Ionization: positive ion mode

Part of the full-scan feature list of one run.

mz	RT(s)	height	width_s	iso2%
279.155	1000	6.8e1	4	-
393.280	1001	2.9e2	4	-
608.571	1002	5.2e1	9	-
144.985	1002	6.3e1	19	-
618.557	1005	5.2e1	6	-
580.546	1006	6.3e1	17	-
608.578	1007	6.1e1	5	-
566.525	1007	5.8e1	9	-
552.143	1007	5.7e1	6	-
550.151	1007	1.3e2	6	-
540.128	1007	1.1e2	5	-
519.115	1007	8.6e1	6	-
536.131	1008	1.6e3	5	41
541.089	1008	7.7e2	5	36
551.147	1008	7.6e1	5	-
564.167	1008	7.5e1	4	-
538.498	1008	6.0e1	29	-
519.106	1008	7.3e1	5	-
606.552	1008	5.9e1	17	-
620.567	1009	6.0e1	9	-
604.547	1009	5.2e1	9	-
622.583	1010	5.4e1	14	-
606.562	1011	6.8e1	9	-
594.558	1013	6.5e1	20	-
604.539	1013	5.4e1	4	-
608.566	1014	7.2e1	9	-
552.513	1015	5.6e1	22	-
957.486	1018	8.1e1	3	-
250.171	1020	2.8e2	5	-
675.634	1020	1.9e2	2	19
321.304	1020	1.8e2	4	-
228.193	1020	8.8e1	3	-
360.307	1020	6.7e1	3	-
406.317	1020	5.6e1	4	-
339.325	1020	1.3e3	3	-
340.341	1020	2.9e2	4	-
959.497	1021	3.2e2	8	23
634.577	1021	5.5e1	10	-
564.516	1022	6.9e1	5	-
954.549	1022	6.3e1	5	-
933.447	1022	5.7e1	8	-
648.603	1022	5.1e1	5	-
604.539	1022	6.3e1	7	-
144.985	1022	6.2e1	10	-
590.522	1023	6.8e1	8	-
622.583	1023	6.7e1	13	-
582.556	1024	6.7e1	13	-
578.525	1024	6.7e1	8	-
441.278	1025	2.8e2	8	-
413.252	1025	6.7e1	16	-
441.275	1025	2.8e2	14	-
419.296	1025	1.5e2	16	-
596.569	1025	6.6e1	15	-
443.304	1025	5.1e1	6	-
685.392	1026	1.2e2	7	-
566.525	1027	7.5e1	22	-
538.503	1027	5.8e1	9	-
594.558	1028	9.7e1	32	-
226.951	1028	8.3e1	5	-
646.583	1028	5.3e1	9	-
592.543	1028	9.1e1	27	-
562.502	1028	5.3e1	5	-
568.542	1028	5.3e1	5	-
144.985	1029	6.0e1	4	-
622.409	1029	5.1e1	3	-
684.155	1029	9.0e1	4	-
552.514	1029	6.9e1	31	-
685.167	1029	5.7e1	10	-
580.545	1030	8.4e1	41	-
578.531	1030	8.0e1	17	-
420.310	1030	5.3e1	7	-
443.308	1030	5.3e1	3	-
622.590	1031	6.7e1	7	-
632.576	1031	6.0e1	10	-
634.584	1032	7.2e1	32	-
636.599	1032	6.1e1	16	-
421.311	1032	8.7e1	8	-
620.579	1032	7.4e1	4	-
618.552	1032	6.6e1	26	-
582.556	1033	7.1e1	19	-
610.584	1033	6.4e1	14	-
443.302	1033	5.9e1	7	-
421.307	1035	7.9e1	13	-
144.987	1035	7.0e1	13	-
265.957	1036	8.6e1	14	-
632.571	1036	6.6e1	17	-
646.581	1036	5.6e1	17	-
604.548	1037	7.0e1	6	-
622.580	1037	6.3e1	2	-
620.572	1038	7.4e1	18	-
621.393	1039	4.6e2	17	-
616.538	1039	6.1e1	5	-
592.542	1039	8.3e1	9	-
550.502	1040	5.4e1	11	-
273.159	1040	5.3e1	5	-
610.586	1040	5.9e1	28	-
822.483	1041	9.2e1	7	-
648.595	1041	6.5e1	9	-
618.551	1041	6.4e1	4	-
596.567	1042	6.3e1	6	-
608.564	1042	7.6e1	7	-
604.545	1042	6.0e1	17	-
538.498	1042	5.5e1	11	-
602.519	1042	5.4e1	8	-
594.557	1044	7.4e1	24	-
554.527	1044	5.4e1	11	-
576.511	1044	5.7e1	12	-
608.574	1045	8.0e1	18	-
636.600	1045	6.4e1	10	-
793.500	1045	1.9e2	4	-
800.454	1045	1.3e2	3	-
797.460	1046	3.3e3	3	16
792.508	1046	4.0e2	3	-
771.413	1046	3.3e2	3	-
865.442	1046	2.3e2	3	-
731.384	1046	2.0e2	4	-
1021.564	1046	1.5e2	7	-
566.519	1046	6.9e1	3	-
524.494	1046	5.2e1	6	-
821.479	1046	3.8e2	5	17
691.360	1046	2.0e2	3	-
753.354	1046	8.9e1	3	-
904.450	1046	8.1e1	3	-
813.435	1046	6.8e1	3	-
624.603	1046	5.6e1	9	-
606.557	1047	8.1e1	38	-
620.563	1047	8.1e1	7	-
618.560	1048	6.7e1	14	-
644.561	1048	5.3e1	3	-
596.571	1049	6.2e1	11	-
580.537	1050	7.3e1	6	-
568.536	1050	5.7e1	3	-
608.568	1051	7.8e1	20	-
540.513	1051	5.1e1	14	-
564.512	1051	8.6e1	28	-
602.527	1051	5.2e1	4	-
580.550	1052	6.6e1	4	-
566.527	1052	6.5e1	19	-
648.598	1052	5.6e1	13	-
620.569	1052	7.2e1	6	-
622.589	1052	6.5e1	2	-
590.524	1052	5.9e1	4	-
650.612	1053	5.3e1	8	-
562.502	1053	5.7e1	14	-
636.602	1053	5.3e1	3	-
582.559	1054	6.2e1	23	-
622.582	1054	7.1e1	14	-
592.544	1055	6.1e1	13	-
146.982	1056	1.7e2	3	-
467.082	1056	9.4e1	3	-
441.282	1056	5.2e1	6	-
103.962	1057	8.5e1	3	-
632.565	1057	5.2e1	8	-
702.819	1059	1.8e2	12	-
430.894	1060	2.7e2	12	-
634.839	1060	1.6e2	10	-
906.756	1060	1.2e2	11	-
622.591	1060	5.1e1	4	-
226.948	1060	3.4e2	12	-
566.853	1061	1.8e2	12	-
770.799	1061	1.6e2	8	-
469.900	1061	7.8e1	11	-
741.820	1061	6.1e1	11	-
770.791	1061	1.5e2	9	-
498.873	1061	1.3e2	11	-
590.529	1061	5.8e1	5	-
362.912	1062	1.5e2	11	-
838.780	1062	1.3e2	11	-
974.739	1062	9.6e1	9	-
1042.727	1062	9.0e1	8	-
673.840	1062	6.4e1	9	-
605.858	1062	6.0e1	11	-
1178.680	1062	5.8e1	8	-
620.570	1062	6.0e1	7	-
564.514	1062	5.3e1	11	-
158.966	1063	1.6e2	14	-
809.802	1063	5.8e1	11	-
636.601	1063	5.3e1	7	-
401.919	1063	5.1e1	5	-
596.571	1064	5.4e1	7	-
632.577	1065	5.1e1	6	-
616.533	1066	5.3e1	5	-
606.555	1067	6.9e1	6	-
101.076	1068	6.3e1	3	-
580.548	1068	6.3e1	5	-
146.983	1068	1.9e2	8	-
490.785	1069	1.5e3	2	-
486.795	1069	7.6e2	2	58
527.815	1069	3.9e2	5	-
445.777	1069	2.4e2	3	-
149.956	1069	3.0e2	2	-
297.874	1069	2.0e2	2	-
308.881	1069	1.1e2	3	-
102.513	1069	6.1e1	2	-
416.781	1069	5.5e1	3	-
341.911	1070	1.9e2	4	-
300.885	1070	1.7e2	3	-
421.780	1070	1.3e2	3	-
115.972	1070	1.3e2	4	-
243.879	1070	1.2e2	5	-
